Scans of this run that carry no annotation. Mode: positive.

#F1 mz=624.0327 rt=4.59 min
(331.952,2),(393.969,3),(415.971,2),(455.986,3),(475.993,3),(477.988,4),(540.005,13),(558.016,4),(622.029,100),(624.032,3)

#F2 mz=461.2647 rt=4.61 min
(110.072,48),(132.079,85),(133.085,86),(142.064,48),(159.090,57),(170.060,100),(177.111,84),(201.087,38),(235.112,38),(374.672,39)

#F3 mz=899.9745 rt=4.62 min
(129.102,60),(170.059,27),(186.123,46),(345.221,22),(355.173,25),(372.204,38),(471.270,49),(529.346,22),(772.436,19),(899.971,100)

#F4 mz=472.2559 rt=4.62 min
(120.079,13),(133.088,14),(177.116,10),(199.091,9),(326.192,11),(425.735,9),(447.735,12),(469.251,20),(469.749,10),(472.256,100)

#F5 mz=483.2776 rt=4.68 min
(102.065,38),(124.079,20),(133.085,100),(144.076,31),(166.089,20),(177.113,51),(199.096,22),(221.135,18),(287.135,19),(331.171,20)

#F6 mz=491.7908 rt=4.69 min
(102.068,38),(129.101,39),(133.085,100),(144.075,38),(166.087,45),(171.073,26),(177.114,72),(188.103,28),(221.137,35),(331.218,29)

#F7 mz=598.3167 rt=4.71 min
(125.070,14),(136.075,96),(159.091,21),(171.148,100),(199.143,65),(256.144,22),(284.138,19),(417.715,33),(418.216,17),(551.291,29)

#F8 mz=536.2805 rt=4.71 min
(104.052,25),(120.080,83),(129.101,27),(206.100,65),(233.163,25),(248.160,62),(251.120,100),(252.124,26),(279.116,33),(446.258,49)

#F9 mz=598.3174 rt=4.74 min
(136.075,97),(159.091,20),(171.149,100),(199.144,54),(256.143,22),(284.138,17),(417.717,23),(418.216,25),(499.247,15),(551.292,25)

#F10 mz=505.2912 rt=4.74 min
(102.067,13),(133.086,100),(134.089,12),(144.077,35),(159.092,10),(166.090,17),(175.094,9),(177.112,65),(221.139,19),(481.257,10)

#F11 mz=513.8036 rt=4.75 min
(102.066,20),(133.085,100),(144.076,70),(155.097,12),(166.089,44),(177.111,76),(188.102,51),(221.136,26),(222.141,13),(265.160,16)

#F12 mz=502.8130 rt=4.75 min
(102.067,29),(124.079,24),(133.086,100),(144.077,23),(155.099,31),(159.091,14),(166.088,16),(177.111,66),(178.115,13),(221.135,23)

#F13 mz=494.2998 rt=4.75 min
(102.066,42),(110.070,12),(120.081,10),(124.081,16),(133.085,100),(134.091,13),(136.074,12),(146.092,11),(177.112,26),(251.158,14)

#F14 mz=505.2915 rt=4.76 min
(110.071,26),(120.082,24),(133.085,100),(144.077,53),(155.097,26),(177.110,75),(178.115,25),(221.139,28),(233.129,25),(256.148,37)

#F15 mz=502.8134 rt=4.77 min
(120.080,35),(124.083,51),(129.099,33),(133.085,100),(136.078,31),(155.104,45),(158.091,30),(166.091,33),(177.113,36),(489.232,33)

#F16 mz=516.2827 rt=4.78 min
(129.099,20),(133.086,14),(177.111,17),(185.162,12),(213.087,17),(235.112,14),(311.099,10),(447.151,12),(513.777,12),(516.281,100)

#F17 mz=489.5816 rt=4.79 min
(110.072,73),(120.079,100),(129.101,74),(136.075,62),(166.063,46),(171.116,39),(207.123,50),(235.119,69),(237.128,30),(247.128,35)

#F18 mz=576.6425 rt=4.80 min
(120.078,39),(132.081,44),(147.037,34),(159.091,98),(160.045,32),(160.092,31),(173.128,82),(182.059,35),(201.126,60),(245.090,100)

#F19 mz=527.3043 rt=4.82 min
(102.068,39),(124.078,18),(133.085,100),(144.077,41),(166.089,18),(177.112,67),(221.138,24),(287.149,10),(331.172,10),(435.216,9)

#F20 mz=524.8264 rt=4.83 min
(102.067,30),(111.073,20),(124.080,26),(133.085,100),(144.076,48),(155.098,29),(175.097,24),(177.112,81),(199.095,19),(221.138,29)

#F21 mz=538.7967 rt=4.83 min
(110.073,7),(122.061,7),(133.086,16),(144.076,15),(159.092,6),(166.067,7),(166.089,8),(177.110,14),(243.122,6),(538.798,100)

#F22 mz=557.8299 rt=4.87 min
(102.065,10),(133.085,100),(134.088,8),(144.076,42),(166.090,58),(177.111,85),(178.111,12),(188.102,13),(221.137,22),(419.221,8)

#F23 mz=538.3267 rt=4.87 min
(102.066,39),(111.070,10),(117.091,5),(120.078,6),(124.080,23),(133.085,100),(134.089,7),(146.093,15),(155.097,19),(177.111,26)

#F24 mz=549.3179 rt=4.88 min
(102.067,15),(124.080,12),(131.070,13),(133.085,100),(144.075,26),(166.089,11),(177.111,97),(178.113,10),(188.104,13),(221.137,19)

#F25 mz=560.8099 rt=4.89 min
(129.100,3),(133.086,14),(144.076,7),(166.090,6),(177.111,10),(557.299,4),(557.797,4),(558.305,3),(559.295,3),(560.809,100)

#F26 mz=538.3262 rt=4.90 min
(102.067,57),(110.071,26),(120.080,21),(124.080,38),(131.072,19),(133.086,100),(134.089,16),(146.094,18),(159.078,15),(177.111,27)

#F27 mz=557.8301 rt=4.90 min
(102.067,27),(124.078,40),(129.100,41),(133.085,100),(144.074,49),(145.077,26),(159.093,25),(166.088,42),(177.110,62),(188.106,47)

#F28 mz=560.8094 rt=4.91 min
(102.066,59),(124.079,40),(129.103,18),(133.085,100),(155.099,27),(177.111,64),(199.124,17),(227.174,21),(228.178,17),(560.815,18)

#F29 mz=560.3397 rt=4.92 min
(102.067,44),(124.080,23),(133.085,100),(146.092,19),(155.098,22),(168.105,7),(175.097,8),(177.112,52),(178.115,7),(227.174,7)

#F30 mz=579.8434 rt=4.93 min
(124.078,10),(133.085,100),(144.077,70),(155.097,11),(166.089,46),(175.098,11),(177.112,94),(188.102,33),(210.117,12),(221.137,30)

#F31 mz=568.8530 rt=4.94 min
(102.066,23),(124.081,13),(133.085,100),(144.076,26),(146.092,8),(155.098,17),(166.089,15),(175.097,10),(177.111,76),(221.137,18)

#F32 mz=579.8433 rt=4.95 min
(120.079,20),(124.080,25),(129.102,31),(133.085,100),(134.091,16),(144.077,59),(166.088,40),(177.111,96),(188.106,22),(221.141,39)

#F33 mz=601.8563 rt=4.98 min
(133.085,100),(144.076,66),(155.099,12),(166.090,51),(177.111,93),(178.113,11),(188.102,32),(210.116,12),(221.138,29),(265.163,12)

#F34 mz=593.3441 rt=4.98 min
(102.067,13),(124.080,11),(133.085,100),(134.088,10),(144.076,40),(155.098,15),(166.089,28),(177.111,96),(178.114,10),(221.138,29)

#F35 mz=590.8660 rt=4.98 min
(102.067,19),(124.079,14),(133.085,100),(144.076,38),(146.094,11),(155.098,15),(166.088,19),(177.112,67),(188.103,10),(221.137,22)

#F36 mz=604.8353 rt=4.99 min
(133.086,7),(134.090,2),(144.076,8),(166.089,7),(177.111,8),(188.103,2),(210.112,2),(221.137,3),(601.826,3),(604.836,100)

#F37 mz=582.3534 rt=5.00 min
(102.067,46),(111.071,15),(124.079,31),(129.104,6),(133.085,100),(134.090,7),(146.095,16),(155.098,18),(177.111,53),(178.113,6)

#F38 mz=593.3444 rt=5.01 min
(102.067,14),(111.071,10),(124.079,12),(133.085,100),(134.089,10),(144.076,47),(155.097,10),(166.091,18),(177.111,76),(221.136,28)

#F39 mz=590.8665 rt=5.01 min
(102.068,15),(120.080,13),(124.080,12),(129.101,14),(131.071,11),(133.085,100),(144.077,20),(166.089,14),(177.111,41),(221.138,21)

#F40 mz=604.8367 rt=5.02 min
(124.080,13),(133.085,37),(144.076,9),(146.090,10),(166.090,9),(177.112,29),(188.101,9),(221.137,7),(602.833,8),(604.833,100)

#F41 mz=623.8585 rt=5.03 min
(133.083,8),(144.074,7),(166.086,5),(177.109,7),(188.099,3),(393.962,3),(477.979,4),(539.995,11),(558.005,3),(622.018,100)

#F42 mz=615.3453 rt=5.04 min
(102.065,12),(124.077,11),(133.083,100),(144.074,42),(146.089,9),(155.095,14),(166.086,21),(177.108,74),(188.098,10),(221.133,18)

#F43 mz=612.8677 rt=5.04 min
(102.064,19),(124.077,19),(133.083,100),(144.074,33),(146.090,9),(155.095,18),(166.086,19),(177.108,71),(188.100,9),(221.133,26)

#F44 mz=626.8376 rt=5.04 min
(133.083,10),(144.074,9),(166.086,8),(177.108,10),(188.099,4),(210.113,3),(221.134,3),(623.830,3),(624.023,5),(626.839,100)

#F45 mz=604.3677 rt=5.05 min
(102.067,33),(111.073,8),(117.089,6),(124.080,37),(133.085,100),(134.088,10),(146.093,16),(155.098,19),(175.093,5),(177.111,47)

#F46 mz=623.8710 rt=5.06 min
(133.086,5),(144.077,3),(166.090,2),(177.112,3),(393.971,2),(475.993,3),(477.989,5),(540.006,10),(558.016,4),(622.030,100)

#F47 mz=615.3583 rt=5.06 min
(102.067,16),(124.080,15),(133.086,100),(144.076,32),(146.094,12),(155.099,17),(166.090,16),(177.112,69),(188.102,14),(221.137,14)

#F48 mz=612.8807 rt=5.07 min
(102.068,20),(124.080,14),(133.085,100),(144.076,35),(155.097,21),(166.090,22),(175.094,16),(177.112,70),(188.102,16),(221.137,14)

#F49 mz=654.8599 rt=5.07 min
(136.075,25),(185.165,74),(186.168,10),(213.160,100),(214.163,13),(235.144,14),(256.145,12),(284.139,13),(312.228,28),(417.716,15)

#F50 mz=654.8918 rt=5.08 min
(136.081,26),(182.068,12),(185.174,85),(186.178,12),(213.170,100),(235.156,13),(256.156,12),(312.244,17),(417.737,16),(418.242,12)

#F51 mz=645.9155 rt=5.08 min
(124.086,9),(133.092,87),(144.084,63),(155.106,11),(166.098,43),(177.121,100),(188.112,26),(210.127,11),(221.149,33),(265.178,10)

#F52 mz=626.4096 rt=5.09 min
(102.072,30),(124.086,25),(133.092,100),(134.096,8),(146.101,16),(155.106,23),(177.120,39),(221.149,7),(623.062,20),(624.066,6)

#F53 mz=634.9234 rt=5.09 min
(102.072,16),(124.086,11),(133.092,100),(144.084,23),(146.100,11),(155.107,15),(166.098,20),(175.105,10),(177.121,72),(221.149,17)

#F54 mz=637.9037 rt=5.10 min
(102.072,20),(124.085,12),(133.092,100),(144.084,48),(146.101,14),(155.106,14),(166.097,36),(177.120,66),(188.112,16),(221.149,17)

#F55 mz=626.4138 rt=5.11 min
(102.072,49),(124.086,26),(131.077,8),(133.092,100),(146.100,19),(155.107,21),(177.121,49),(541.038,7),(623.065,44),(624.064,19)

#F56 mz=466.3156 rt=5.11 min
(120.087,35),(132.109,16),(169.106,10),(225.184,11),(245.141,12),(287.166,100),(288.169,20),(304.192,41),(400.255,21),(417.282,11)

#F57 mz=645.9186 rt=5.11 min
(102.074,12),(124.088,13),(131.078,13),(133.092,100),(144.084,80),(155.106,19),(166.097,42),(177.121,64),(188.115,21),(221.149,22)

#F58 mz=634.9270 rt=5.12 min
(102.073,13),(124.087,17),(133.092,100),(144.084,21),(146.100,21),(155.107,13),(166.098,26),(175.105,12),(177.121,57),(221.150,13)

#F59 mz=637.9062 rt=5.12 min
(110.076,15),(120.087,25),(124.087,17),(133.093,100),(144.085,36),(155.107,13),(166.097,28),(177.121,68),(221.150,23),(458.334,16)

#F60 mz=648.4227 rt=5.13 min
(102.072,34),(124.086,30),(133.092,100),(146.100,16),(155.105,22),(168.113,9),(175.103,6),(177.120,56),(199.134,6),(221.148,8)

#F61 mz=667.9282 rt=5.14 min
(133.092,100),(144.083,57),(155.107,9),(166.097,42),(177.120,73),(178.124,10),(188.112,24),(210.125,15),(221.149,24),(232.139,9)

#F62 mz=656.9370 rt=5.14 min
(102.072,16),(124.086,15),(133.092,100),(134.095,9),(144.084,27),(155.107,14),(166.097,20),(177.120,65),(188.111,14),(221.149,20)

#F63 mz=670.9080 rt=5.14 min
(133.092,10),(144.083,16),(166.098,9),(177.121,10),(188.112,5),(210.126,2),(221.148,4),(667.395,3),(667.900,4),(670.909,100)

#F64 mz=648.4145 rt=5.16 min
(102.070,59),(124.084,52),(131.073,8),(133.090,100),(146.099,16),(155.103,30),(168.111,8),(175.100,11),(177.117,50),(221.145,11)

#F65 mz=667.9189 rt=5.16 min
(124.084,12),(133.090,100),(144.081,60),(155.105,10),(166.095,43),(177.118,60),(188.108,29),(210.121,14),(221.145,29),(622.048,20)

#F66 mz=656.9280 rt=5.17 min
(102.071,21),(120.084,18),(124.084,18),(133.090,100),(144.082,30),(155.103,14),(166.095,17),(175.101,15),(177.118,63),(221.145,14)

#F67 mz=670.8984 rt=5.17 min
(102.070,33),(124.084,21),(133.090,90),(144.080,16),(146.097,23),(155.104,27),(177.117,76),(178.120,11),(221.144,17),(670.898,100)

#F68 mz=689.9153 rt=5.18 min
(131.070,7),(133.087,100),(134.090,7),(144.078,62),(155.100,9),(166.091,50),(177.113,100),(188.104,34),(210.117,13),(221.139,23)

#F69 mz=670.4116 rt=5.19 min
(102.068,34),(124.081,30),(133.087,100),(134.089,12),(146.094,15),(155.100,28),(168.108,7),(175.097,9),(177.114,52),(221.140,10)

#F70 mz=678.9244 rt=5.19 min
(102.067,12),(124.080,16),(131.070,8),(133.087,100),(134.090,9),(144.078,24),(155.100,18),(166.091,18),(177.113,69),(221.140,27)

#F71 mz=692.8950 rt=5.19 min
(133.087,13),(144.077,10),(166.091,10),(177.113,10),(188.104,7),(210.117,3),(221.140,5),(689.889,3),(690.391,2),(692.895,100)

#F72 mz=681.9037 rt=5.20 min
(102.068,15),(124.081,10),(133.086,100),(134.089,9),(144.078,41),(166.090,30),(177.113,72),(178.116,9),(188.103,12),(221.140,20)

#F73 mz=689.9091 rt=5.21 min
(102.066,19),(124.080,17),(133.086,100),(144.076,39),(155.098,18),(166.090,38),(177.112,75),(188.102,33),(210.114,12),(221.137,26)

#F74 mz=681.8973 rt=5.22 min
(102.066,11),(110.071,11),(129.103,14),(133.085,100),(144.077,36),(166.090,21),(177.112,57),(185.088,11),(188.102,14),(221.137,22)

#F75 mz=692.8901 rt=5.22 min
(102.067,31),(124.080,22),(133.086,100),(146.093,24),(155.098,26),(175.096,9),(177.112,60),(199.125,10),(221.137,13),(692.887,17)

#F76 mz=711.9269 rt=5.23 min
(102.069,8),(133.086,100),(144.077,52),(155.098,8),(166.090,49),(177.113,71),(178.116,7),(188.104,31),(210.117,12),(221.139,31)

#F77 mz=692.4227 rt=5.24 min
(102.067,40),(124.081,29),(131.071,6),(133.086,100),(134.090,7),(146.093,19),(155.099,26),(177.113,50),(199.127,9),(221.140,10)

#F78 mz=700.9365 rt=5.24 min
(102.067,21),(124.081,14),(131.071,11),(133.086,100),(144.077,29),(155.100,12),(166.090,23),(177.113,63),(188.105,15),(221.139,22)

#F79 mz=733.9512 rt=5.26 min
(129.105,16),(133.088,100),(136.078,14),(144.080,54),(166.093,50),(177.116,79),(188.107,27),(210.119,13),(217.140,16),(221.143,25)

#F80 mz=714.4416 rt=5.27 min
(102.069,32),(124.083,27),(129.105,12),(133.088,100),(134.093,8),(146.096,19),(155.102,25),(177.115,63),(199.126,12),(221.142,11)

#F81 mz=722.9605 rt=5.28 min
(102.069,14),(124.083,12),(133.088,100),(144.080,25),(155.102,14),(166.093,20),(177.115,70),(188.107,14),(199.128,11),(221.142,23)

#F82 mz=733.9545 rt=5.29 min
(120.083,26),(129.105,38),(133.089,100),(136.079,48),(144.080,61),(166.093,58),(172.119,32),(177.117,68),(188.107,30),(217.142,60)

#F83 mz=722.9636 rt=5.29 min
(102.068,22),(124.083,19),(129.106,22),(133.089,100),(136.078,15),(144.080,33),(155.102,18),(166.093,25),(177.116,65),(221.144,25)

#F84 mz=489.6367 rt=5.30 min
(102.070,44),(111.075,7),(124.084,20),(131.073,5),(133.089,100),(134.092,6),(146.096,15),(155.103,12),(177.116,35),(221.144,6)

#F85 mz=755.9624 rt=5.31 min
(133.088,100),(144.079,69),(155.100,11),(166.092,43),(175.098,10),(177.115,71),(188.106,30),(210.120,20),(221.142,27),(265.169,10)

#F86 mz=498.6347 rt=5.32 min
(102.069,37),(124.082,30),(133.088,100),(144.079,16),(146.096,19),(177.115,53),(221.141,10),(393.217,11),(437.244,12),(481.270,13)

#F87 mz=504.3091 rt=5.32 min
(102.069,24),(124.082,18),(133.088,100),(144.079,51),(146.095,15),(152.062,15),(166.093,35),(177.115,77),(188.106,18),(221.143,21)

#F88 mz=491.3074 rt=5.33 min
(102.069,54),(111.074,7),(124.083,30),(133.088,100),(134.094,6),(146.095,12),(155.101,14),(177.114,30),(178.119,5),(221.141,7)

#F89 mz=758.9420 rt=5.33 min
(133.088,31),(144.079,16),(155.102,4),(166.092,13),(177.115,18),(188.106,9),(221.140,8),(232.132,4),(755.932,4),(758.943,100)

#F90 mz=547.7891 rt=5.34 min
(104.054,81),(120.082,45),(129.104,100),(147.078,27),(189.089,29),(203.125,42),(217.085,67),(245.099,58),(275.175,50),(364.154,44)

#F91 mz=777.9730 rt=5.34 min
(102.068,10),(133.087,100),(144.078,62),(166.092,43),(177.115,73),(188.105,33),(210.119,22),(221.142,23),(232.134,11),(265.169,8)

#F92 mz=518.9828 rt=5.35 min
(102.069,17),(124.082,13),(133.088,100),(144.078,58),(146.094,11),(152.061,14),(166.092,35),(177.114,89),(188.105,17),(221.142,18)

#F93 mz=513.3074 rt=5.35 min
(102.069,31),(124.082,27),(133.087,100),(144.078,19),(146.095,18),(155.100,10),(166.092,9),(177.114,57),(221.141,9),(393.213,9)

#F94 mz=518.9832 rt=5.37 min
(102.069,28),(124.082,14),(133.088,100),(144.078,43),(146.094,15),(166.091,19),(174.074,17),(177.115,58),(188.104,14),(221.141,18)

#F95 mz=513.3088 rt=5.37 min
(102.068,61),(124.081,32),(133.088,100),(144.078,31),(146.094,30),(155.101,12),(177.114,50),(349.186,13),(437.242,14),(481.264,16)

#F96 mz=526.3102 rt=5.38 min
(102.068,31),(124.082,28),(133.088,100),(144.079,26),(146.095,24),(155.100,11),(166.092,14),(177.114,66),(221.141,16),(481.269,11)

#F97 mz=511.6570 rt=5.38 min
(102.068,37),(111.074,12),(124.082,13),(131.071,11),(133.087,100),(155.100,10),(177.114,31),(221.142,11),(349.198,10),(437.242,13)

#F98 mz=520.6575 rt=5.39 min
(102.069,57),(111.074,8),(117.093,6),(124.082,37),(131.071,8),(133.088,100),(134.090,6),(146.095,16),(155.101,13),(177.114,41)

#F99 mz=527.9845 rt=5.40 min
(102.068,42),(124.081,31),(133.087,100),(144.077,16),(146.095,22),(155.101,12),(177.114,60),(221.141,10),(349.188,9),(481.267,9)

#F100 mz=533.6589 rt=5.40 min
(102.068,26),(124.081,24),(133.088,100),(144.078,69),(146.095,13),(155.101,13),(166.091,28),(177.114,82),(188.105,21),(221.141,18)

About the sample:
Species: Homo sapiens
Instrument: maXis
Preparation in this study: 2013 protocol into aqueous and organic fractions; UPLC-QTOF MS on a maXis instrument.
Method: aqueous extract, maXis
Material: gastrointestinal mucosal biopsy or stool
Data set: Human dataset
Keywords: Human, Gastrointestinal tract
